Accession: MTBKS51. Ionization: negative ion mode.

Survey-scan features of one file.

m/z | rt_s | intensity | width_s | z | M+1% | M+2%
483.364 | 933 | 1.0e1 | 3 | - | - | -
1133.875 | 933 | 4.8e1 | 8 | - | - | -
698.507 | 933 | 2.4e1 | 6 | - | - | -
796.544 | 934 | 5.6e1 | 7 | - | - | -
599.455 | 934 | 3.0e1 | 3 | - | - | -
190.864 | 934 | 1.1e1 | 4 | - | - | -
807.479 | 934 | 1.0e1 | 6 | - | - | -
395.258 | 934 | 5.1e1 | 7 | - | - | -
1119.857 | 934 | 3.6e1 | 6 | - | - | -
537.334 | 934 | 2.2e1 | 5 | - | - | -
709.467 | 934 | 1.7e1 | 4 | - | - | -
1148.882 | 934 | 1.4e1 | 4 | - | - | -
374.725 | 935 | 2.7e1 | 4 | - | - | -
293.189 | 935 | 2.2e1 | 4 | - | - | -
325.196 | 935 | 1.9e1 | 5 | - | - | -
980.796 | 936 | 2.9e1 | 4 | - | - | -
183.865 | 936 | 2.2e1 | 8 | - | - | -
216.862 | 936 | 6.0e1 | 5 | - | - | -
465.342 | 936 | 5.3e1 | 11 | - | - | -
174.869 | 936 | 4.3e1 | 8 | - | - | -
201.861 | 937 | 4.2e1 | 9 | - | - | -
1105.856 | 937 | 3.0e1 | 5 | - | - | -
1135.858 | 937 | 2.8e1 | 6 | - | - | -
197.868 | 937 | 1.9e1 | 3 | - | - | -
711.505 | 937 | 4.4e1 | 2 | - | - | -
102.941 | 937 | 2.7e1 | 7 | - | - | -
573.445 | 937 | 1.5e1 | 6 | - | - | -
1033.764 | 938 | 1.7e1 | 7 | - | - | -
483.349 | 938 | 1.9e1 | 3 | - | - | -
628.453 | 939 | 6.5e1 | 11 | - | - | -
925.256 | 939 | 3.0e1 | 4 | - | - | -
134.900 | 939 | 2.5e1 | 11 | - | - | -
197.860 | 939 | 2.1e1 | 5 | - | - | -
476.199 | 939 | 1.1e1 | 7 | - | - | -
822.561 | 939 | 4.8e1 | 5 | - | - | -
706.467 | 939 | 3.1e1 | 12 | - | - | -
293.183 | 939 | 2.7e1 | 6 | - | - | -
198.869 | 939 | 1.6e1 | 4 | - | - | -
1119.853 | 940 | 4.1e1 | 2 | - | - | -
822.544 | 941 | 5.5e1 | 11 | - | - | -
951.797 | 941 | 4.2e1 | 7 | - | - | -
1106.869 | 941 | 3.0e1 | 4 | - | - | -
102.935 | 941 | 2.6e1 | 8 | - | - | -
325.193 | 941 | 2.4e1 | 3 | - | - | -
825.544 | 941 | 1.7e1 | 6 | - | - | -
174.867 | 942 | 3.1e1 | 5 | - | - | -
839.507 | 942 | 2.1e1 | 6 | - | - | -
775.563 | 942 | 1.5e1 | 3 | - | - | -
1120.867 | 942 | 3.3e1 | 5 | - | - | -
569.412 | 942 | 1.4e1 | 4 | - | - | -
1134.883 | 943 | 5.4e1 | 8 | - | - | -
299.788 | 943 | 2.3e1 | 3 | - | - | -
421.237 | 943 | 1.0e1 | 4 | - | - | -
276.789 | 943 | 2.2e1 | 7 | - | - | -
466.338 | 943 | 2.0e1 | 5 | - | - | -
1147.897 | 943 | 1.6e1 | 5 | - | - | -
451.342 | 944 | 6.6e1 | 11 | - | - | -
274.797 | 944 | 4.2e1 | 6 | - | - | -
485.289 | 944 | 4.1e1 | 17 | - | - | -
174.871 | 944 | 2.8e1 | 4 | - | - | -
952.800 | 944 | 2.1e1 | 3 | - | - | -
1121.863 | 944 | 2.1e1 | 3 | - | - | -
374.708 | 944 | 1.9e1 | 7 | - | - | -
775.575 | 944 | 1.4e1 | 4 | - | - | -
283.789 | 945 | 2.7e1 | 4 | - | - | -
670.513 | 945 | 2.1e1 | 4 | - | - | -
699.490 | 945 | 1.8e1 | 4 | - | - | -
316.790 | 945 | 1.8e1 | 6 | - | - | -
197.863 | 945 | 1.7e1 | 8 | - | - | -
915.698 | 945 | 2.3e1 | 4 | - | - | -
272.795 | 945 | 2.2e1 | 9 | - | - | -
805.426 | 945 | 1.4e1 | 3 | - | - | -
913.609 | 946 | 3.2e1 | 2 | - | - | -
299.778 | 946 | 1.8e1 | 3 | - | - | -
176.861 | 946 | 1.4e1 | 5 | - | - | -
726.515 | 946 | 1.8e1 | 7 | - | - | -
201.864 | 947 | 3.4e1 | 4 | - | - | -
118.934 | 947 | 3.0e1 | 14 | - | - | -
216.859 | 947 | 5.6e1 | 18 | - | - | -
509.347 | 947 | 1.9e1 | 6 | - | - | -
949.583 | 947 | 1.2e1 | 3 | - | - | -
293.180 | 948 | 1.7e1 | 4 | - | - | -
573.458 | 948 | 1.0e1 | 5 | - | - | -
176.861 | 948 | 1.4e1 | 5 | - | - | -
466.348 | 949 | 2.7e1 | 8 | - | - | -
551.094 | 949 | 1.5e1 | 5 | - | - | -
1049.802 | 949 | 1.3e1 | 4 | - | - | -
1032.532 | 950 | 5.4e1 | 14 | - | - | -
201.860 | 950 | 5.1e1 | 11 | - | - | -
255.232 | 950 | 2.7e1 | 6 | - | - | -
403.171 | 950 | 2.5e1 | 6 | - | - | -
174.867 | 950 | 2.2e1 | 7 | - | - | -
1013.515 | 950 | 2.1e1 | 4 | - | - | -
384.176 | 950 | 1.7e1 | 4 | - | - | -
531.115 | 950 | 1.5e1 | 4 | - | - | -
953.799 | 950 | 1.5e1 | 4 | - | - | -
1120.856 | 950 | 5.3e1 | 5 | - | - | -
613.403 | 950 | 3.8e1 | 5 | - | - | -
1105.867 | 950 | 3.3e1 | 3 | - | - | -
263.170 | 950 | 1.9e1 | 4 | - | - | -
